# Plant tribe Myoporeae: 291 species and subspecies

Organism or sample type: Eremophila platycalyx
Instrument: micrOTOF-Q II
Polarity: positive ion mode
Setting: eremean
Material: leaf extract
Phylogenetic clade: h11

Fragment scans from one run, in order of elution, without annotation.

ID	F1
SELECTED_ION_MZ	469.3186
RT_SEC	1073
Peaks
187.146: 183
189.165: 217
205.158: 198
207.176: 351
219.134: 240
219.171: 176
233.152: 999
234.154: 181
423.326: 259
469.323: 201

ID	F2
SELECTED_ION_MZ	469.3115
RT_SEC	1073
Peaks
121.098: 114
147.115: 134
175.155: 154
189.162: 123
205.160: 128
207.179: 155
219.138: 161
233.152: 999
423.330: 250
425.330: 184

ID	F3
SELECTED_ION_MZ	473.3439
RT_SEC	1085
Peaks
119.084: 137
175.148: 226
177.166: 219
189.163: 457
207.178: 422
233.189: 243
247.164: 185
427.354: 999
428.365: 196
437.342: 151

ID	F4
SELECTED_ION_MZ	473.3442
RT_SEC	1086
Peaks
175.146: 175
189.163: 244
191.176: 124
203.177: 142
207.172: 363
247.167: 155
391.334: 121
427.355: 999
428.358: 382
437.343: 144

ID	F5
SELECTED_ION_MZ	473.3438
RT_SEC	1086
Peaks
135.115: 95
189.167: 132
201.163: 91
203.179: 142
207.173: 270
247.171: 147
301.216: 88
427.355: 999
428.360: 230
437.336: 122

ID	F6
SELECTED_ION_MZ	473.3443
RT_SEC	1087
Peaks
189.164: 160
201.162: 88
203.180: 98
205.157: 136
207.174: 325
215.181: 67
247.169: 147
427.356: 999
428.360: 324
437.335: 156

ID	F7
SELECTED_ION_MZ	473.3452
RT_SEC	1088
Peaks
189.166: 127
201.160: 97
203.180: 111
205.159: 93
207.172: 295
215.182: 71
247.170: 119
427.354: 999
428.356: 273
437.343: 121

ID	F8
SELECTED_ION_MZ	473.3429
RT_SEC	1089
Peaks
135.114: 93
189.163: 152
201.163: 100
203.176: 113
205.154: 77
207.175: 267
247.172: 124
427.357: 999
428.357: 353
437.346: 146

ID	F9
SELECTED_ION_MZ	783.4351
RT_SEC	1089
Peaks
121.119: 45
233.167: 51
264.148: 48
267.205: 66
275.241: 43
285.220: 207
303.231: 999
304.234: 326
359.231: 53
377.225: 77

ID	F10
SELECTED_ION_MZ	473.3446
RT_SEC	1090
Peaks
189.161: 203
191.180: 96
201.165: 163
203.181: 129
207.173: 301
247.165: 144
301.219: 98
427.356: 999
428.360: 323
437.333: 208

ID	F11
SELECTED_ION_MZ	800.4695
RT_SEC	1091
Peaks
187.130: 62
267.212: 59
285.224: 152
289.227: 53
303.228: 999
304.240: 217
304.288: 98
377.229: 125
481.269: 76
782.545: 59

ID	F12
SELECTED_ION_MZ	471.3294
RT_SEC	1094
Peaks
175.147: 82
189.164: 85
191.176: 83
203.178: 50
217.164: 100
235.169: 999
236.173: 155
407.329: 44
425.339: 77
427.360: 70

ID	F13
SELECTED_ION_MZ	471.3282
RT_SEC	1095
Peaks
95.086: 30
175.147: 42
189.162: 65
191.177: 106
217.157: 51
235.169: 999
236.173: 144
407.326: 39
425.341: 70
453.331: 40

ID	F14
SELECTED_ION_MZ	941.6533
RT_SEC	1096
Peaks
177.162: 141
223.167: 178
235.170: 408
407.333: 101
425.340: 220
435.324: 223
453.336: 785
454.341: 269
471.345: 999
472.343: 346

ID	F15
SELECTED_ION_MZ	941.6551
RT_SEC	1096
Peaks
223.170: 92
235.169: 302
407.329: 100
425.338: 146
435.325: 162
436.331: 86
453.335: 763
454.337: 278
471.345: 999
472.348: 281

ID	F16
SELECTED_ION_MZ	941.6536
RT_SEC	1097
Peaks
177.163: 127
235.170: 378
236.173: 88
407.329: 130
425.338: 192
435.322: 245
453.335: 959
454.340: 285
471.343: 999
472.350: 381

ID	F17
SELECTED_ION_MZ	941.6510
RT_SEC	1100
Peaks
177.162: 132
223.169: 100
235.168: 391
407.325: 157
425.340: 144
435.325: 197
453.336: 838
454.339: 268
471.345: 999
472.346: 308

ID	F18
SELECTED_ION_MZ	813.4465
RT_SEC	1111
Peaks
173.135: 88
175.145: 74
179.138: 63
227.169: 65
267.213: 128
285.226: 199
303.231: 999
304.234: 511
321.241: 170
407.246: 78

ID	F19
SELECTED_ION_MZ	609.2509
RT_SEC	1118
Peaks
203.182: 999
548.439: 745
577.445: 760

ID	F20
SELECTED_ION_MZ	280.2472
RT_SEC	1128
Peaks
67.054: 342
69.069: 588
81.070: 764
83.085: 621
93.069: 352
95.086: 999
97.101: 513
100.075: 291
107.083: 306
109.099: 445

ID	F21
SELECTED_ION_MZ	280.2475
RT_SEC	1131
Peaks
67.054: 709
69.070: 850
81.069: 798
83.085: 793
93.069: 258
95.085: 999
97.065: 266
97.099: 660
109.102: 435
123.113: 350

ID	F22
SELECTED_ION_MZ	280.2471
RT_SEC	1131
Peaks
67.053: 466
69.069: 811
81.070: 999
83.086: 656
95.084: 939
97.102: 448
109.101: 607
121.103: 230
123.118: 232
133.100: 228

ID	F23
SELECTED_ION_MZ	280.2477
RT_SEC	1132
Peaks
67.054: 578
69.070: 891
81.070: 999
83.085: 693
91.054: 316
93.069: 439
95.085: 977
97.102: 507
107.085: 376
109.101: 677

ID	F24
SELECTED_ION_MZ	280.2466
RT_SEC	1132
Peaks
67.055: 412
69.068: 999
81.070: 839
83.086: 637
91.054: 223
95.085: 892
97.100: 514
107.086: 242
109.101: 514
121.098: 231

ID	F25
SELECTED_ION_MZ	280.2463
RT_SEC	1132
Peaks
67.054: 591
69.068: 939
81.068: 955
83.085: 960
95.085: 999
97.102: 321
100.075: 359
107.084: 293
109.104: 377
147.119: 257

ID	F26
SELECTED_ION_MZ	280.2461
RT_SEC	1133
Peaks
67.054: 405
69.069: 759
81.070: 510
83.086: 596
93.070: 230
95.085: 999
97.102: 303
109.102: 396
114.091: 220
133.100: 255

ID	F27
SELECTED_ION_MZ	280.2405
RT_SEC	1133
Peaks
67.053: 471
69.070: 645
81.070: 867
83.087: 382
93.070: 204
95.085: 999
97.102: 270
109.101: 466
119.088: 206
123.117: 207

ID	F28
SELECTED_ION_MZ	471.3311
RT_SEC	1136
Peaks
149.132: 113
187.146: 128
189.167: 146
201.163: 114
205.162: 209
247.168: 86
301.207: 88
407.327: 150
425.342: 999
426.349: 280

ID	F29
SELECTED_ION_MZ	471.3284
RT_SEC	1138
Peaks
201.161: 101
205.158: 276
219.174: 105
301.209: 70
407.332: 128
408.319: 102
425.340: 999
426.344: 308
427.344: 52
453.331: 103

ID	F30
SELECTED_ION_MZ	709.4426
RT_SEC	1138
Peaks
179.140: 103
285.220: 184
302.225: 93
303.232: 999
304.235: 163
321.242: 267
371.226: 124
389.230: 723
390.230: 127
673.440: 225

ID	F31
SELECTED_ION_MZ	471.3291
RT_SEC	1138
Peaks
201.158: 133
203.181: 70
205.157: 271
219.173: 72
247.178: 73
407.328: 170
408.334: 79
425.343: 999
426.343: 337
453.351: 105

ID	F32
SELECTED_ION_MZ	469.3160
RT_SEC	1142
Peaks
147.117: 157
175.143: 170
187.147: 219
205.161: 147
207.181: 239
233.154: 999
234.162: 239
235.163: 109
423.328: 159
425.332: 222

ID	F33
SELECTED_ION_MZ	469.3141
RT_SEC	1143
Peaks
149.136: 56
175.148: 61
187.147: 75
189.166: 102
205.160: 64
207.171: 129
233.154: 999
234.157: 150
423.326: 157
425.339: 130

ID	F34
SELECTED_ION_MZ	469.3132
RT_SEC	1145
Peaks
119.084: 58
175.150: 54
189.161: 87
205.156: 130
207.175: 249
233.154: 999
234.160: 132
235.167: 53
423.331: 132
424.329: 59

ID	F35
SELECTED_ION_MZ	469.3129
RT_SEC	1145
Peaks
175.147: 55
177.166: 40
189.164: 90
205.158: 77
207.174: 258
208.180: 45
233.154: 999
234.156: 145
235.166: 53
423.322: 155

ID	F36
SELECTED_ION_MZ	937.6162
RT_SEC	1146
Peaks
233.155: 422
234.154: 81
235.192: 56
423.324: 619
424.325: 173
451.316: 278
452.336: 130
469.330: 999
470.341: 183
471.332: 71

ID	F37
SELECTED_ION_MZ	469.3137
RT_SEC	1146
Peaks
119.084: 57
175.147: 57
189.166: 80
205.159: 82
207.176: 207
208.176: 51
233.153: 999
234.156: 126
235.171: 57
423.328: 92

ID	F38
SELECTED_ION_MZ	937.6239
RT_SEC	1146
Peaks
233.155: 355
234.158: 95
423.326: 436
424.328: 239
425.347: 65
451.321: 297
452.320: 145
469.328: 999
470.336: 331
471.334: 91

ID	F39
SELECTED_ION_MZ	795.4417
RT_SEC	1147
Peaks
135.114: 49
267.219: 90
285.221: 119
286.230: 59
303.233: 999
304.236: 236
321.245: 69
371.225: 257
372.240: 59
475.230: 68

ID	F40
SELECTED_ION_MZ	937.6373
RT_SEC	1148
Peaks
233.154: 460
235.166: 94
303.224: 55
423.324: 493
424.335: 226
451.318: 336
452.326: 114
469.330: 999
470.329: 291
471.345: 59

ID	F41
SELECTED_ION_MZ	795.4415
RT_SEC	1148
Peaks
267.218: 75
285.222: 138
286.225: 48
303.231: 999
304.236: 165
321.241: 57
353.217: 47
371.220: 201
372.226: 51
475.226: 51

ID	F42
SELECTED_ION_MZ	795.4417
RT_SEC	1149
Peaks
267.210: 82
285.222: 143
303.232: 999
304.235: 211
321.237: 61
353.213: 59
371.221: 210
372.224: 62
475.232: 58
673.434: 50

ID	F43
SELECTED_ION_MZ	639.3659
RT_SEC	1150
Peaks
173.130: 94
233.148: 215
267.212: 161
285.219: 314
303.232: 999
304.235: 335
407.241: 232
517.369: 234
518.380: 109
535.364: 263

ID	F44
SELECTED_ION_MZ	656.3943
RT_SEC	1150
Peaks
161.127: 126
285.231: 146
303.232: 999
304.237: 127
407.241: 376
408.240: 169
517.363: 122
535.376: 195
536.380: 159
639.382: 123

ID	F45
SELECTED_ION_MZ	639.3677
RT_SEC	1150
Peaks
267.209: 76
285.220: 171
303.229: 999
304.238: 150
407.240: 317
499.345: 83
499.397: 83
517.363: 139
518.375: 85
535.388: 165

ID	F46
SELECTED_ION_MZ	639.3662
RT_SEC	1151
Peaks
201.167: 103
285.223: 187
303.230: 999
304.236: 263
304.283: 120
407.244: 333
517.366: 332
518.376: 167
535.372: 197
535.413: 155

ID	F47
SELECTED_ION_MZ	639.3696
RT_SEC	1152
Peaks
121.102: 89
227.176: 120
233.173: 113
285.224: 219
286.219: 96
303.232: 999
304.231: 275
407.246: 280
517.365: 224
535.380: 275

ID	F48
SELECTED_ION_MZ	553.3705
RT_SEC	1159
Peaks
95.083: 100
109.106: 125
123.114: 93
233.153: 168
285.222: 135
303.226: 290
304.230: 122
321.242: 999
322.245: 165
499.346: 112

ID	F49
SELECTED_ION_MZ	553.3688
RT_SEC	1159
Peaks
123.122: 85
135.117: 75
161.133: 71
233.155: 105
267.212: 146
303.227: 199
321.242: 999
322.243: 180
517.363: 133
535.400: 84

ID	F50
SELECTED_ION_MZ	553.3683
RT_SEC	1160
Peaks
123.117: 97
135.115: 89
233.157: 164
267.210: 89
285.228: 113
303.227: 283
321.240: 999
322.244: 195
517.375: 127
518.390: 94

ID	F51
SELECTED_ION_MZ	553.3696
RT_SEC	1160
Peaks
107.087: 75
109.100: 79
121.101: 73
135.113: 74
233.154: 146
285.223: 107
303.228: 174
304.236: 87
321.241: 999
322.251: 185

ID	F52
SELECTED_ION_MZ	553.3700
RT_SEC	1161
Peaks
95.088: 132
121.100: 98
123.115: 124
149.133: 87
233.153: 187
285.220: 141
303.231: 319
321.243: 999
322.246: 249
535.358: 121

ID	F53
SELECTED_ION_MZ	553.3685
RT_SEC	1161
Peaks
81.069: 79
95.085: 77
233.156: 137
234.155: 63
285.216: 166
303.237: 235
321.241: 999
322.249: 219
517.368: 103
535.374: 89

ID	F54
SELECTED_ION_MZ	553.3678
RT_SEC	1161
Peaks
95.088: 94
121.101: 66
123.115: 75
161.135: 75
233.149: 150
285.221: 78
303.235: 143
321.241: 999
322.245: 171
505.359: 74

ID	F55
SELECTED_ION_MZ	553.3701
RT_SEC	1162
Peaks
109.108: 73
123.120: 79
163.146: 76
233.157: 123
285.216: 144
303.231: 216
321.242: 999
322.247: 316
518.386: 73
535.388: 89

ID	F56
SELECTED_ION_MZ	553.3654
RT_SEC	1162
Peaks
149.129: 89
233.158: 168
285.222: 206
303.238: 219
304.227: 110
321.241: 999
322.239: 204
322.300: 95
505.398: 95
535.375: 120

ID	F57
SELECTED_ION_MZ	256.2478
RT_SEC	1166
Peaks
69.068: 265
74.057: 326
83.083: 91
88.075: 999
95.085: 104
102.091: 592
116.110: 113
144.125: 119
158.157: 93
172.163: 91

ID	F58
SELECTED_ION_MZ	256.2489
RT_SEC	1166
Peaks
69.068: 279
71.056: 117
71.086: 136
74.059: 555
83.085: 217
85.102: 121
88.075: 999
97.064: 111
102.091: 974
116.108: 278

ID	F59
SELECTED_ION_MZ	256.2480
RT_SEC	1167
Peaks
69.070: 64
71.083: 98
74.060: 258
85.099: 67
88.075: 999
97.099: 73
102.092: 527
107.076: 63
116.107: 139
130.123: 68

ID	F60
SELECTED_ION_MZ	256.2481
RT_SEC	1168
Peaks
69.070: 83
71.049: 72
71.085: 173
74.060: 319
83.086: 154
86.059: 81
88.076: 999
97.099: 105
102.090: 534
116.105: 227
